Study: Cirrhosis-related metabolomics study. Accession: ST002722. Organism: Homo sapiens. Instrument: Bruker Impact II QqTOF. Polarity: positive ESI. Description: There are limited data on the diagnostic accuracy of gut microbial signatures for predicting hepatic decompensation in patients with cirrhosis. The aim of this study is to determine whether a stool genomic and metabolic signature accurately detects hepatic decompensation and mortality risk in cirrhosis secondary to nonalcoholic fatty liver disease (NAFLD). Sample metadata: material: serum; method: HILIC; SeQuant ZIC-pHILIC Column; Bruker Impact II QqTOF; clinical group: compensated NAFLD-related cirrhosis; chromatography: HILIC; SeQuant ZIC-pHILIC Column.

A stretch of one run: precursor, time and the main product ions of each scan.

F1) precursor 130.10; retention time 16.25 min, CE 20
[
84.08 = 100
130.09 = 16
85.09 = 7
]

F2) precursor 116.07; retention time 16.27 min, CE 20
[
70.07 = 100
]

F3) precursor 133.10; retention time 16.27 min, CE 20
[
70.07 = 100
85.09 = 61
]

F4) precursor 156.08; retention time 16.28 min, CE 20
[
110.08 = 100
98.98 = 49
83.06 = 34
]

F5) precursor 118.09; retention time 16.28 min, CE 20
[
118.09 = 100
]

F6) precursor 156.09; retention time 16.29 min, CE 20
[
110.07 = 100
98.98 = 39
83.06 = 31
]

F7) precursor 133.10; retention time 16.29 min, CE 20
[
70.07 = 100
85.09 = 38
]

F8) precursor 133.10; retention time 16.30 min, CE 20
[
70.07 = 100
85.09 = 44
116.07 = 34
]

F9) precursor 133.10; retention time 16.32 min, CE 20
[
70.07 = 100
85.09 = 15
116.07 = 14
]

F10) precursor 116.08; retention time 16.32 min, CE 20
[
70.07 = 100
]

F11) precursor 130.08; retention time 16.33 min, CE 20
[
84.08 = 100
130.09 = 17
70.07 = 10
85.09 = 7
]

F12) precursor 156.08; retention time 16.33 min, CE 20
[
110.08 = 100
98.98 = 39
]

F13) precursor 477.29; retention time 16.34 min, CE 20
[
331.17 = 100
]

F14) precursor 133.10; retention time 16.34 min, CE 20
[
70.07 = 100
116.08 = 21
85.09 = 10
86.10 = 10
]

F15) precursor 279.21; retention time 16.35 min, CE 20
[
133.10 = 100
116.07 = 64
98.98 = 32
147.12 = 31
70.07 = 17
115.09 = 15
84.09 = 11
]

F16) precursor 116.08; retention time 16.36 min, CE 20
[
70.07 = 100
]

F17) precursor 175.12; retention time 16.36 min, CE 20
[
70.07 = 100
]

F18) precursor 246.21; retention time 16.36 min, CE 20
[
246.21 = 100
88.08 = 29
]

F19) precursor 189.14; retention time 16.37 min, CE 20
[
84.08 = 100
144.12 = 54
189.14 = 52
]

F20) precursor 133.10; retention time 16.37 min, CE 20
[
70.07 = 100
116.08 = 14
85.09 = 6
]

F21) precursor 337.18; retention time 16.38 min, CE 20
[
337.18 = 100
]

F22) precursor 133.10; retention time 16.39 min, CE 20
[
70.07 = 100
116.08 = 19
71.07 = 5
]

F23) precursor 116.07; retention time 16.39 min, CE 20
[
70.07 = 100
116.07 = 21
]

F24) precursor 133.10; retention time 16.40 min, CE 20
[
70.07 = 100
116.08 = 16
71.07 = 5
115.09 = 4
]

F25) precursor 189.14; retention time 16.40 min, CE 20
[
84.08 = 100
144.12 = 88
189.14 = 52
]

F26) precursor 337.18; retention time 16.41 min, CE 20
[
337.18 = 100
70.07 = 25
]

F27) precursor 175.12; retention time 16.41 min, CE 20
[
70.07 = 100
]

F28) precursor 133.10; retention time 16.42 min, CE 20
[
70.07 = 100
116.08 = 16
71.07 = 6
]

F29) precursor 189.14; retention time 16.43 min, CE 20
[
84.08 = 100
144.12 = 65
189.14 = 60
130.09 = 33
]

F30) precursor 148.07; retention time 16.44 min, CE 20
[
84.08 = 100
130.09 = 16
85.09 = 5
]

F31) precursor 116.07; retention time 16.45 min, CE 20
[
70.07 = 100
116.08 = 10
]

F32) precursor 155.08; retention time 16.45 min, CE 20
[
110.08 = 100
83.06 = 30
98.98 = 29
]

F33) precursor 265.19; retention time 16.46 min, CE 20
[
133.10 = 100
116.07 = 62
70.07 = 23
115.09 = 12
134.11 = 9
]

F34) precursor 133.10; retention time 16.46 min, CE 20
[
70.07 = 100
116.08 = 18
71.07 = 4
]

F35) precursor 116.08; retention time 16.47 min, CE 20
[
70.07 = 100
116.08 = 9
71.07 = 6
]

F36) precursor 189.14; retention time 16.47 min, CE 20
[
84.08 = 100
144.12 = 52
189.14 = 39
130.09 = 13
86.10 = 11
]

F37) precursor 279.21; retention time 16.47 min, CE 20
[
133.10 = 100
116.08 = 60
147.12 = 40
70.07 = 22
115.09 = 18
130.09 = 13
98.98 = 13
84.08 = 11
]

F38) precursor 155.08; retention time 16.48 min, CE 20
[
110.08 = 100
]

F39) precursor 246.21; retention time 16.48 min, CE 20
[
246.21 = 100
133.10 = 36
70.07 = 33
]

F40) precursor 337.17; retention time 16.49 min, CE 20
[
337.18 = 100
]
